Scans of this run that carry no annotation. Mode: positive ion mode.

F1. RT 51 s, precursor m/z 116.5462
<peaks>
115.0073 | 100
</peaks>

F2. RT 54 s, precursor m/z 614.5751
<peaks>
154.0748 | 100
191.0609 | 43
210.0608 | 20
228.1292 | 18
241.0178 | 23
284.0893 | 19
285.1163 | 18
292.1861 | 26
307.1417 | 99
364.9861 | 12
365.9429 | 20
385.9747 | 13
392.9122 | 21
395.0814 | 13
413.9380 | 16
430.9561 | 17
451.9450 | 17
478.2318 | 17
479.1123 | 20
481.0878 | 15
547.5397 | 41
548.5349 | 21
550.0233 | 21
556.5389 | 18
557.0695 | 23
559.0237 | 23
565.9564 | 11
606.7793 | 26
</peaks>

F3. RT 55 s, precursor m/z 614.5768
<peaks>
105.0405 | 16
125.0543 | 18
137.0481 | 19
154.0740 | 100
155.0774 | 17
173.0504 | 29
191.0596 | 37
209.0645 | 27
229.9248 | 8
282.8770 | 11
287.8155 | 6
307.1395 | 21
320.9094 | 15
332.1157 | 12
340.9923 | 9
356.1800 | 10
379.1943 | 8
468.8497 | 15
477.4371 | 17
482.0217 | 8
483.0054 | 10
547.5295 | 85
547.6761 | 7
548.0166 | 13
549.5235 | 11
565.9432 | 4
565.9773 | 8
</peaks>

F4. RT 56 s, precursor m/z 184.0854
<peaks>
95.0132 | 17
117.0355 | 17
123.0441 | 10
126.0438 | 100
131.9759 | 11
133.9768 | 18
154.0766 | 37
155.0720 | 28
159.9672 | 28
160.9710 | 15
163.0891 | 7
172.0584 | 19
</peaks>

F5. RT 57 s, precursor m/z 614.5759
<peaks>
154.0745 | 100
209.0753 | 17
247.0840 | 6
268.9160 | 11
300.8855 | 13
307.1348 | 14
307.1634 | 6
307.2206 | 6
321.0190 | 7
344.9984 | 8
360.9313 | 12
424.2979 | 9
437.1415 | 7
452.4857 | 6
479.0691 | 6
482.2494 | 10
505.0341 | 9
517.0260 | 10
547.5249 | 81
547.7049 | 10
548.0328 | 8
549.5151 | 12
550.6439 | 4
556.5294 | 25
</peaks>

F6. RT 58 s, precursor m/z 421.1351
<peaks>
157.0823 | 40
158.0800 | 7
171.0279 | 9
176.8968 | 5
189.0438 | 10
191.0599 | 12
193.0536 | 25
194.0559 | 5
209.0677 | 11
211.0648 | 73
218.1123 | 7
223.1413 | 12
229.1545 | 7
241.0379 | 33
259.0464 | 13
270.1585 | 4
271.0176 | 5
282.0659 | 6
287.0311 | 26
288.0321 | 5
289.0945 | 15
290.1531 | 5
305.0520 | 100
307.1480 | 9
388.9677 | 4
421.1319 | 27
</peaks>

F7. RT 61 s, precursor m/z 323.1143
<peaks>
101.0614 | 24
115.0796 | 27
157.0788 | 19
166.9993 | 22
205.0149 | 23
207.0088 | 27
207.0328 | 70
207.0631 | 25
207.1152 | 39
219.0556 | 34
229.0603 | 8
230.8903 | 12
277.0812 | 15
299.0047 | 22
306.2465 | 22
321.1545 | 85
323.1151 | 100
</peaks>

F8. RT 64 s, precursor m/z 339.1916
<peaks>
139.0471 | 6
146.0599 | 17
170.0571 | 4
175.1163 | 5
188.0706 | 100
189.0748 | 4
205.0971 | 72
206.0961 | 4
</peaks>

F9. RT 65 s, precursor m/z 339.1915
<peaks>
133.0798 | 5
146.0622 | 12
157.0839 | 4
163.1468 | 4
170.0661 | 8
188.0713 | 82
189.0754 | 8
193.0839 | 5
203.0202 | 5
205.0960 | 100
206.1076 | 11
217.8147 | 8
226.9935 | 8
332.0529 | 6
337.1025 | 11
337.2614 | 7
</peaks>

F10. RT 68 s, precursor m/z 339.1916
<peaks>
86.0597 | 6
101.0555 | 5
146.0607 | 19
188.0709 | 100
189.0729 | 16
190.0811 | 11
203.0801 | 10
205.0956 | 89
227.1077 | 5
234.1738 | 8
323.9127 | 5
337.1093 | 7
</peaks>

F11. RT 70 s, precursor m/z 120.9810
<peaks>
84.9604 | 100
84.9883 | 14
85.0823 | 10
97.9932 | 21
102.9720 | 24
104.0046 | 18
120.9810 | 67
</peaks>

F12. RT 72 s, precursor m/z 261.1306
<peaks>
86.0953 | 4
123.0429 | 7
130.0502 | 5
157.0819 | 10
185.9109 | 7
198.1130 | 12
200.9472 | 10
203.0738 | 6
209.0736 | 5
219.0486 | 5
224.9251 | 1
237.0405 | 5
237.0645 | 22
259.2608 | 3
261.1319 | 100
</peaks>

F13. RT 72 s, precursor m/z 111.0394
<peaks>
81.5193 | 37
90.5263 | 100
98.5112 | 79
99.5305 | 31
</peaks>

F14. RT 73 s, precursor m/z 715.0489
<peaks>
190.0711 | 39
205.1052 | 26
307.0895 | 25
308.9829 | 32
330.9448 | 29
356.8054 | 36
374.8184 | 33
375.8096 | 35
377.1390 | 80
394.8174 | 25
402.8492 | 20
410.8376 | 48
434.8475 | 24
464.8782 | 22
466.9517 | 27
467.9813 | 29
478.9512 | 22
492.4238 | 20
501.0161 | 21
511.2345 | 21
524.8864 | 23
542.9951 | 31
580.9614 | 100
581.9230 | 29
582.9724 | 45
602.9853 | 19
605.9630 | 21
678.0090 | 22
</peaks>

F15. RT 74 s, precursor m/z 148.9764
<peaks>
87.0277 | 22
89.0567 | 29
105.0397 | 100
114.0380 | 21
116.0156 | 18
122.0146 | 22
130.0056 | 17
133.0178 | 60
137.0592 | 26
142.9860 | 18
</peaks>

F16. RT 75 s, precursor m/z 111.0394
<peaks>
90.5263 | 45
96.0133 | 54
97.5295 | 34
98.5110 | 5
99.5321 | 100
</peaks>

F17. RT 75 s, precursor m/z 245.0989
<peaks>
187.7731 | 2
188.0645 | 16
201.9821 | 9
219.0687 | 13
220.0001 | 11
229.0877 | 8
229.1147 | 9
230.8956 | 2
245.0996 | 100
</peaks>

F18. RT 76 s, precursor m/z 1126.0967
<peaks>
188.0697 | 27
205.0964 | 100
922.0082 | 23
</peaks>

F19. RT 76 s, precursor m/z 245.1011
<peaks>
118.0864 | 15
173.0493 | 92
202.9514 | 100
217.0730 | 44
229.0072 | 57
</peaks>

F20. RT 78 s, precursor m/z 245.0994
<peaks>
157.0836 | 9
209.0193 | 10
215.0398 | 10
229.2111 | 10
245.0972 | 100
</peaks>

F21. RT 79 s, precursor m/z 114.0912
<peaks>
96.0462 | 16
114.0899 | 100
</peaks>

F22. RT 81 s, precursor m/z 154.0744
<peaks>
91.0573 | 21
97.0310 | 24
100.9897 | 31
101.0242 | 49
104.9825 | 21
110.0264 | 24
112.9956 | 35
114.0445 | 64
115.0449 | 31
122.0405 | 23
128.0397 | 32
132.0507 | 29
134.0584 | 29
136.0694 | 19
154.0732 | 100
</peaks>

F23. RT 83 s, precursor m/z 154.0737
<peaks>
105.0401 | 47
114.0488 | 87
115.0039 | 56
123.0510 | 18
125.0051 | 59
125.0531 | 82
126.0522 | 63
127.9832 | 39
132.0422 | 100
136.0714 | 55
136.1066 | 73
145.0164 | 38
149.0147 | 32
149.9805 | 57
151.0320 | 53
</peaks>

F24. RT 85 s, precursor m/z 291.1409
<peaks>
157.0839 | 17
291.1408 | 100
</peaks>

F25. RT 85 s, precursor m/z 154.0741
<peaks>
97.9896 | 65
110.1212 | 100
114.0444 | 100
125.0524 | 47
132.0404 | 26
133.0123 | 78
135.1007 | 67
135.9846 | 39
136.1191 | 17
</peaks>

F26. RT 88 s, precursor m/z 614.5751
<peaks>
154.0736 | 100
207.0623 | 16
319.1077 | 19
343.1299 | 13
405.2606 | 9
436.9914 | 17
451.9518 | 12
457.3531 | 22
469.7953 | 16
502.9436 | 11
547.5275 | 35
549.0995 | 18
549.8384 | 11
569.7739 | 12
593.8669 | 11
</peaks>

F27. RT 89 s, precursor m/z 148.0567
<peaks>
87.0270 | 31
87.0457 | 55
96.0333 | 54
97.9903 | 18
105.0383 | 100
117.0514 | 25
133.0166 | 17
139.0511 | 62
148.0598 | 32
</peaks>

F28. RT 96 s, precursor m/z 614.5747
<peaks>
154.0792 | 100
156.1963 | 17
157.0804 | 29
210.9209 | 24
228.9115 | 32
279.8827 | 7
306.1030 | 16
332.3932 | 6
394.1258 | 20
433.9374 | 20
446.9374 | 26
448.8132 | 23
453.9520 | 12
464.5517 | 32
466.9375 | 21
483.9351 | 15
515.5666 | 25
521.9216 | 20
547.5267 | 90
548.6282 | 9
549.1393 | 8
549.6151 | 8
549.6928 | 6
549.8364 | 7
556.5397 | 39
565.0724 | 22
592.8325 | 6
</peaks>

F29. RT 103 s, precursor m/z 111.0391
<peaks>
79.0208 | 19
88.0226 | 100
99.0110 | 30
</peaks>

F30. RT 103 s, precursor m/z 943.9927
<peaks>
157.0813 | 6
302.8140 | 5
388.8802 | 12
408.0975 | 6
416.8385 | 9
424.8258 | 4
456.7609 | 2
480.0175 | 1
519.1160 | 7
596.7414 | 5
620.2787 | 6
621.0236 | 6
647.2809 | 11
657.3321 | 1
658.9897 | 2
659.3868 | 3
677.9840 | 4
702.3256 | 5
734.6687 | 4
756.0194 | 4
757.9160 | 5
774.7648 | 4
852.9346 | 6
943.9872 | 100
</peaks>

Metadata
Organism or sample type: Homo sapiens
MS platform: maXis
Method: C18 reverse phase, ESI positive, maXis
Material: facial skin swab
Clinical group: healthy
Extract: ethanol-water 1:1
Data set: Shiseido skin samples
